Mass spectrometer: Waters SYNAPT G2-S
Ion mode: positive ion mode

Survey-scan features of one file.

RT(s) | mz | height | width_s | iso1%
692 | 605.032 | 1.1e3 | 13 | 43
695 | 713.029 | 1.3e3 | 13 | -
707 | 607.034 | 8.2e2 | 1 | -
714 | 715.025 | 9.7e2 | 6 | -
716 | 711.032 | 9.8e2 | 13 | -
716 | 503.026 | 1.1e3 | 6 | -
717 | 495.038 | 8.5e2 | 8 | -
718 | 713.029 | 1.3e3 | 13 | -
720 | 552.031 | 8.2e2 | 11 | -
724 | 715.027 | 7.6e2 | 6 | -
724 | 712.032 | 7.5e2 | 5 | -
733 | 609.027 | 7.7e2 | 2 | -
736 | 714.027 | 8.4e2 | 1 | -
737 | 607.033 | 8.9e2 | 1 | -
737 | 715.028 | 8.9e2 | 7 | -
737 | 713.030 | 1.2e3 | 4 | -
737 | 712.030 | 7.7e2 | 7 | -
742 | 712.032 | 9.1e2 | 6 | -
744 | 715.031 | 8.9e2 | 3 | -
748 | 552.031 | 8.0e2 | 5 | -
751 | 638.269 | 1.4e3 | 6 | 41
752 | 607.029 | 1.1e3 | 12 | -
754 | 638.271 | 8.8e2 | 2 | -
755 | 607.024 | 9.2e2 | 1 | -
755 | 714.028 | 9.1e2 | 1 | -
775 | 715.028 | 8.2e2 | 5 | -
782 | 713.029 | 9.8e2 | 11 | -
783 | 228.091 | 1.1e4 | 25 | -
784 | 229.094 | 1.7e3 | 19 | -
790 | 715.027 | 8.4e2 | 3 | -
795 | 711.028 | 1.0e3 | 1 | -
798 | 715.028 | 8.2e2 | 2 | -
799 | 607.031 | 7.8e2 | 3 | -
801 | 724.302 | 1.7e3 | 5 | -
801 | 605.032 | 9.2e2 | 11 | 47
803 | 1192.020 | 1.0e3 | 1 | -
808 | 442.037 | 8.3e2 | 15 | -
809 | 1032.025 | 7.6e2 | 1 | -
814 | 715.025 | 7.8e2 | 3 | -
816 | 713.033 | 9.0e2 | 2 | -
816 | 715.031 | 7.5e2 | 6 | -
819 | 711.034 | 7.9e2 | 3 | -
829 | 229.094 | 8.7e2 | 15 | -
830 | 495.038 | 7.6e2 | 8 | -
831 | 715.028 | 8.3e2 | 3 | -
836 | 605.031 | 9.2e2 | 10 | 39
839 | 607.030 | 8.6e2 | 4 | -
841 | 810.333 | 1.7e3 | 2 | 47
843 | 810.335 | 1.6e3 | 4 | -
845 | 711.032 | 7.6e2 | 4 | -
851 | 713.029 | 1.0e3 | 9 | -
851 | 715.028 | 8.0e2 | 6 | -
860 | 442.037 | 8.7e2 | 11 | -
863 | 713.030 | 1.0e3 | 10 | -
867 | 499.031 | 2.5e3 | 22 | -
873 | 497.035 | 1.8e3 | 79 | -
876 | 713.031 | 9.7e2 | 5 | -
877 | 896.373 | 1.2e3 | 2 | -
879 | 896.363 | 1.6e3 | 5 | 62
882 | 605.032 | 9.7e2 | 9 | 52
886 | 501.030 | 1.6e3 | 2 | -
909 | 605.032 | 8.7e2 | 3 | -
911 | 713.029 | 8.3e2 | 11 | -
912 | 982.398 | 1.6e3 | 4 | -
913 | 983.399 | 9.0e2 | 4 | -
924 | 503.025 | 8.2e2 | 20 | -
927 | 713.029 | 8.3e2 | 10 | -
931 | 343.278 | 1.4e3 | 5 | 26
937 | 241.223 | 9.1e2 | 6 | -
937 | 301.270 | 5.8e3 | 6 | 23
937 | 607.028 | 8.4e2 | 6 | -
937 | 240.220 | 4.3e3 | 7 | -
942 | 1068.431 | 1.6e3 | 5 | 46
962 | 503.026 | 8.6e2 | 9 | -
969 | 713.031 | 8.3e2 | 4 | -
978 | 1196.038 | 1.1e3 | 1 | -
986 | 301.270 | 1.5e3 | 14 | -
986 | 240.220 | 1.7e3 | 17 | -
1008 | 713.029 | 9.0e2 | 5 | -
1013 | 230.237 | 1.0e3 | 7 | -
1020 | 230.237 | 9.6e2 | 6 | -
1026 | 733.414 | 1.1e3 | 6 | 51
1027 | 667.881 | 3.2e3 | 6 | 17
1027 | 645.868 | 2.6e3 | 6 | -
1027 | 623.856 | 1.5e3 | 7 | 53
1027 | 601.343 | 1.1e3 | 6 | -
1028 | 623.355 | 1.9e3 | 6 | 67
1028 | 668.383 | 1.2e3 | 5 | 46
1028 | 689.391 | 3.8e3 | 6 | 67
1028 | 711.402 | 2.1e3 | 6 | 81
1028 | 646.373 | 1.0e3 | 4 | 40
1029 | 228.091 | 1.0e3 | 2 | 10
1029 | 712.404 | 9.2e2 | 5 | -
1030 | 448.028 | 1.0e3 | 15 | -
1034 | 788.436 | 1.0e3 | 1 | -
1035 | 755.426 | 9.1e2 | 7 | 87
1036 | 711.403 | 4.7e3 | 7 | 81
1036 | 832.463 | 1.7e3 | 7 | 30
1036 | 876.487 | 1.6e3 | 6 | 66
1036 | 513.298 | 8.3e2 | 6 | 67
1036 | 667.379 | 8.5e3 | 6 | 72
1036 | 645.367 | 6.9e3 | 6 | 75
1036 | 689.391 | 6.6e3 | 6 | 73
1036 | 623.355 | 4.6e3 | 6 | -
1036 | 601.343 | 2.8e3 | 6 | -
1036 | 579.331 | 2.0e3 | 6 | 63
1036 | 733.415 | 1.9e3 | 5 | 82
1036 | 788.440 | 1.6e3 | 4 | 39
1036 | 744.415 | 1.3e3 | 6 | -
1036 | 668.883 | 1.2e3 | 4 | -
1036 | 700.391 | 1.2e3 | 5 | 30
1036 | 1008.559 | 1.1e3 | 6 | 61
1036 | 535.308 | 9.8e2 | 6 | 23
1036 | 1052.584 | 9.2e2 | 2 | -
1036 | 491.284 | 8.7e2 | 4 | -
1036 | 1096.607 | 8.4e2 | 6 | -
1036 | 921.515 | 8.0e2 | 5 | 38
1036 | 557.319 | 1.2e3 | 6 | 66
1038 | 623.857 | 3.0e3 | 7 | 54
1038 | 668.383 | 2.8e3 | 6 | -
1038 | 601.845 | 1.6e3 | 6 | 41
1038 | 920.510 | 1.6e3 | 6 | -
1038 | 964.535 | 1.4e3 | 6 | 55
1038 | 734.419 | 9.3e2 | 7 | -
1038 | 268.250 | 1.3e3 | 4 | 13
1038 | 1184.657 | 7.5e2 | 5 | -
1043 | 633.346 | 7.7e2 | 1 | 59
1043 | 711.908 | 1.3e3 | 3 | -
1043 | 501.029 | 1.2e3 | 13 | -
1044 | 623.359 | 1.3e3 | 3 | -
1046 | 611.334 | 8.2e2 | 4 | -
1046 | 711.403 | 1.1e3 | 8 | -
1046 | 228.091 | 7.6e2 | 5 | 13
1047 | 333.318 | 8.4e2 | 1 | -
1049 | 230.236 | 8.3e2 | 2 | -
1049 | 268.250 | 1.8e3 | 7 | -
1051 | 329.300 | 3.2e3 | 6 | 24
1055 | 667.384 | 8.6e2 | 1 | -
1059 | 667.383 | 9.2e2 | 2 | -
1065 | 501.029 | 9.3e2 | 23 | -
1070 | 645.869 | 1.1e3 | 6 | 46
1070 | 448.029 | 8.4e2 | 6 | -
1073 | 623.355 | 1.1e3 | 4 | -
1074 | 645.869 | 8.4e2 | 4 | -
1081 | 711.402 | 1.4e3 | 6 | -
1082 | 689.892 | 1.2e3 | 10 | -
1082 | 711.903 | 9.4e2 | 3 | -
1082 | 268.250 | 8.2e2 | 4 | -
1082 | 667.379 | 2.1e3 | 10 | 68
1083 | 689.390 | 1.4e3 | 7 | 28
1084 | 360.344 | 8.3e2 | 11 | -
1084 | 448.029 | 7.6e2 | 9 | -
1084 | 645.367 | 1.8e3 | 8 | 69
1084 | 623.858 | 8.3e2 | 6 | -
1085 | 601.343 | 8.2e2 | 3 | 17
1085 | 623.355 | 1.3e3 | 9 | 36
1086 | 689.391 | 1.5e3 | 6 | 45
1086 | 319.268 | 1.2e3 | 4 | 27
1086 | 645.869 | 1.0e3 | 6 | -
1088 | 667.886 | 8.8e2 | 2 | 17
1089 | 444.034 | 1.1e3 | 28 | -
1095 | 246.210 | 8.1e2 | 4 | -
1099 | 363.293 | 9.8e2 | 4 | 31
1102 | 214.243 | 7.6e2 | 17 | -
1105 | 329.300 | 1.2e3 | 10 | -
1109 | 424.342 | 8.3e2 | 5 | 27
1110 | 228.091 | 8.0e2 | 8 | -
1113 | 501.033 | 1.0e3 | 2 | -
1113 | 446.034 | 7.8e2 | 3 | -
1118 | 468.366 | 1.3e3 | 5 | 33
1123 | 228.091 | 7.8e2 | 11 | -
1125 | 512.389 | 2.0e3 | 4 | 27
1130 | 556.414 | 1.8e3 | 7 | 30
1130 | 501.029 | 1.2e3 | 6 | -
1134 | 600.438 | 1.5e3 | 4 | -
1134 | 214.242 | 8.1e2 | 17 | -
1143 | 499.034 | 1.0e3 | 1 | -
1146 | 497.040 | 7.7e2 | 1 | -
1150 | 399.305 | 9.4e2 | 6 | -
1159 | 719.401 | 7.9e2 | 2 | -
1163 | 214.242 | 8.7e2 | 14 | -
1164 | 587.835 | 8.5e2 | 2 | -
1167 | 719.405 | 9.6e2 | 5 | 40
1168 | 697.396 | 1.6e3 | 12 | 92
1169 | 676.381 | 7.8e2 | 2 | -
1170 | 258.267 | 8.4e2 | 31 | 27
1171 | 675.886 | 2.2e3 | 16 | 42
1171 | 654.374 | 1.3e3 | 17 | 44
1171 | 719.411 | 8.9e2 | 6 | 112
1173 | 631.360 | 7.1e3 | 14 | 31
1173 | 653.372 | 4.3e3 | 15 | 91
1173 | 675.384 | 2.7e3 | 17 | -
1173 | 610.854 | 8.1e2 | 13 | -
1173 | 588.340 | 2.5e3 | 24 | -
1174 | 587.336 | 9.5e3 | 27 | 59
1174 | 609.348 | 8.7e3 | 17 | 65
1174 | 1156.640 | 7.4e3 | 21 | 67
1174 | 631.862 | 5.0e3 | 16 | 11
1174 | 588.841 | 8.2e2 | 14 | -
1177 | 565.324 | 1.1e4 | 20 | 63
